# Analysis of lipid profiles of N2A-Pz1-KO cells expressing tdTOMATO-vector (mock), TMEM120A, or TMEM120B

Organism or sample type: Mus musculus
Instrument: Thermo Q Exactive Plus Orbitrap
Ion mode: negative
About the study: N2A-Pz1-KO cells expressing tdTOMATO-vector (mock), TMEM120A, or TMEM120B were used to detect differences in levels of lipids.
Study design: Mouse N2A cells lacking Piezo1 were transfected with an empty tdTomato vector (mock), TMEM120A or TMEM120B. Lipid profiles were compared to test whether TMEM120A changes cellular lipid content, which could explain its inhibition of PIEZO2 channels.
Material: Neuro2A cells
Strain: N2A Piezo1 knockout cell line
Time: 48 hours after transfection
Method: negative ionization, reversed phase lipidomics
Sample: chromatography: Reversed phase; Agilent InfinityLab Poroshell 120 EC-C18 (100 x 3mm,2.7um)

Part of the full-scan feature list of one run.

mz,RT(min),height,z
709.4867,12.04,9.8e4,-
459.2706,12.04,7.0e4,-
810.5159,12.04,7.0e4,-
481.0213,12.04,6.8e4,-
835.2636,12.05,3.3e5,1
821.5202,12.05,2.0e5,-
731.5354,12.05,9.6e4,-
808.5730,12.05,9.5e4,1
823.5559,12.05,7.4e4,-
478.3182,12.05,6.9e4,-
387.0261,12.07,4.2e5,-
367.0385,12.07,1.8e5,-
449.0417,12.07,1.1e5,-
482.7559,12.07,1.0e5,-
817.5045,12.07,8.5e4,-
423.3055,12.07,7.8e4,-
223.0200,12.08,6.6e5,1
720.4913,12.08,3.3e5,1
285.0355,12.08,2.6e5,-
796.5732,12.10,1.1e5,-
206.0071,12.10,1.1e5,-
265.0483,12.10,1.1e5,-
299.0059,12.10,9.3e4,-
607.4213,12.10,8.8e4,-
876.6003,12.10,8.5e4,1
718.4663,12.10,8.4e4,1
834.5880,12.11,3.4e5,-
828.5105,12.12,1.2e5,-
633.4374,12.14,3.1e5,1
856.5099,12.14,1.3e5,-
411.3843,12.14,1.0e5,-
565.3747,12.14,9.7e4,-
600.4282,12.14,9.4e4,-
735.5018,12.14,7.5e4,-
883.5221,12.15,2.9e5,1
835.5913,12.15,1.8e5,-
743.4874,12.15,1.3e5,-
441.0693,12.15,1.2e5,-
894.3061,12.15,1.1e5,-
932.2833,12.15,9.1e4,-
796.5090,12.15,7.8e4,-
509.2856,12.17,3.0e5,-
561.4866,12.17,2.4e5,-
433.2549,12.17,1.7e5,-
780.5421,12.18,6.4e5,1
402.3079,12.18,2.4e5,-
512.9851,12.18,2.1e5,-
611.2765,12.18,2.0e5,-
562.3878,12.19,6.5e5,1
1056.5413,12.19,5.1e5,1
896.7779,12.19,3.8e5,-
423.2258,12.19,3.2e5,-
468.3692,12.19,3.1e5,-
795.5053,12.19,2.6e5,-
450.2449,12.19,2.5e5,-
565.5204,12.21,6.5e5,1
324.2987,12.21,4.3e5,-
430.3395,12.21,4.1e5,-
321.2797,12.21,3.8e5,-
387.3285,12.21,3.6e5,-
423.2590,12.22,5.8e5,-
977.7789,12.22,4.1e5,-
673.5289,12.22,4.0e5,-
827.5072,12.22,3.4e5,-
441.2533,12.22,2.4e5,-
910.5414,12.23,6.1e5,-
833.2926,12.23,5.6e5,-
461.2876,12.23,5.0e5,-
361.2765,12.23,4.8e5,-
405.3008,12.23,3.9e5,-
348.2805,12.23,3.9e5,-
239.0597,12.23,3.7e5,-
381.2485,12.23,3.4e5,-
502.3022,12.23,3.1e5,-
895.7751,12.25,6.8e5,-
460.2914,12.25,5.5e5,-
445.3532,12.25,4.6e5,-
934.2986,12.25,4.2e5,-
693.4728,12.25,3.7e5,-
628.5848,12.25,2.0e5,-
221.0231,12.26,6.6e5,-
261.0416,12.26,6.1e5,-
220.0267,12.26,5.9e5,-
793.5053,12.26,4.1e5,-
346.2804,12.26,3.3e5,-
415.2863,12.26,2.8e5,-
978.7826,12.26,2.5e5,-
365.2568,12.27,6.6e5,-
351.2515,12.27,5.6e5,-
382.2447,12.27,4.7e5,-
260.0454,12.27,2.9e5,-
503.2989,12.27,1.8e5,-
297.1529,12.29,6.1e5,-
403.3042,12.29,4.6e5,-
387.2960,12.29,4.3e5,-
216.0383,12.29,3.9e5,-
901.5242,12.29,3.3e5,-
312.1716,12.29,3.2e5,-
915.6021,12.29,3.0e5,1
1058.5555,12.29,2.4e5,-
422.2625,12.29,1.7e5,-
459.2923,12.30,6.6e5,-
286.2708,12.30,6.3e5,-
458.2956,12.30,5.9e5,-
421.2990,12.30,4.7e5,-
540.5077,12.30,3.4e5,-
394.2710,12.30,3.3e5,-
530.2764,12.30,2.9e5,-
463.2442,12.30,2.4e5,-
450.2448,12.30,2.3e5,-
341.2227,12.32,4.6e5,-
471.3688,12.32,2.7e5,-
835.3082,12.32,1.9e5,-
427.2829,12.33,7.0e5,1
443.0664,12.33,3.0e5,-
697.5377,12.33,3.0e5,-
482.2542,12.33,2.0e5,-
468.3690,12.33,1.5e5,-
881.5215,12.34,7.1e5,-
524.4681,12.34,3.4e5,-
902.5276,12.34,2.3e5,-
465.0087,12.34,2.0e5,-
1139.7751,12.34,1.4e5,-
449.2758,12.34,1.4e5,-
283.3008,12.34,1.4e5,-
368.2417,12.36,6.1e5,-
402.3077,12.36,2.1e5,-
853.5248,12.36,1.6e5,-
633.4370,12.36,1.5e5,-
220.9906,12.36,1.4e5,-
997.5280,12.36,1.3e5,-
309.2701,12.37,3.6e5,-
795.5208,12.37,3.0e5,-
801.4917,12.37,2.8e5,-
933.5364,12.39,7.1e5,1
754.4663,12.39,2.5e5,-
355.3215,12.39,1.8e5,-
479.0242,12.39,1.6e5,-
1354.7845,12.39,1.5e5,-
475.0301,12.39,1.1e5,-
788.9769,12.39,7.9e4,-
446.3374,12.39,7.8e4,-
743.5989,12.40,5.9e5,1
405.2676,12.40,5.9e5,-
915.5239,12.40,5.8e5,-
431.3359,12.40,4.5e5,1
616.5369,12.40,4.0e5,-
359.2954,12.40,3.3e5,1
369.3007,12.40,2.9e5,-
509.2858,12.40,2.5e5,-
738.4205,12.40,2.0e5,-
340.2030,12.40,1.4e5,-
225.1495,12.40,9.2e4,-
520.3509,12.41,4.3e5,-
473.2860,12.41,3.6e5,1
597.5631,12.41,1.7e5,-
779.5421,12.41,1.4e5,-
303.2330,12.41,1.2e5,-
939.5234,12.43,4.7e5,1
373.3129,12.43,3.7e5,-
720.9159,12.43,2.9e5,2
619.5670,12.43,2.6e5,-
477.0273,12.43,2.1e5,-
824.5576,12.43,1.6e5,-
841.5258,12.43,1.5e5,-
845.5378,12.43,1.4e5,-
367.0386,12.43,1.4e5,-
280.2364,12.43,1.3e5,-
941.5844,12.43,1.3e5,-
461.0145,12.43,1.2e5,-
255.1965,12.43,1.1e5,-
394.2573,12.43,1.1e5,-
555.2891,12.43,9.9e4,-
305.0229,12.44,4.5e5,-
759.5206,12.44,3.2e5,-
916.5270,12.44,2.7e5,-
904.5553,12.44,1.6e5,-
611.2766,12.44,1.3e5,-
478.2937,12.44,1.1e5,-
343.2658,12.44,7.4e4,-
495.3032,12.45,2.3e5,-
1385.8217,12.45,1.2e5,-
758.6178,12.45,9.9e4,-
213.1495,12.45,8.1e4,-
381.3372,12.47,1.9e5,-
760.5061,12.47,1.4e5,-
804.4816,12.47,1.0e5,-
497.1669,12.47,9.8e4,-
374.3163,12.47,9.8e4,-
299.0059,12.47,9.8e4,-
845.5212,12.47,8.8e4,-
386.2766,12.47,8.0e4,-
420.2943,12.47,6.7e4,-
806.4995,12.48,6.5e5,-
908.5399,12.48,4.7e5,-
370.3008,12.48,2.4e5,-
910.5677,12.48,2.0e5,1
679.4931,12.48,1.6e5,-
453.2983,12.48,1.3e5,-
905.5587,12.48,1.2e5,-
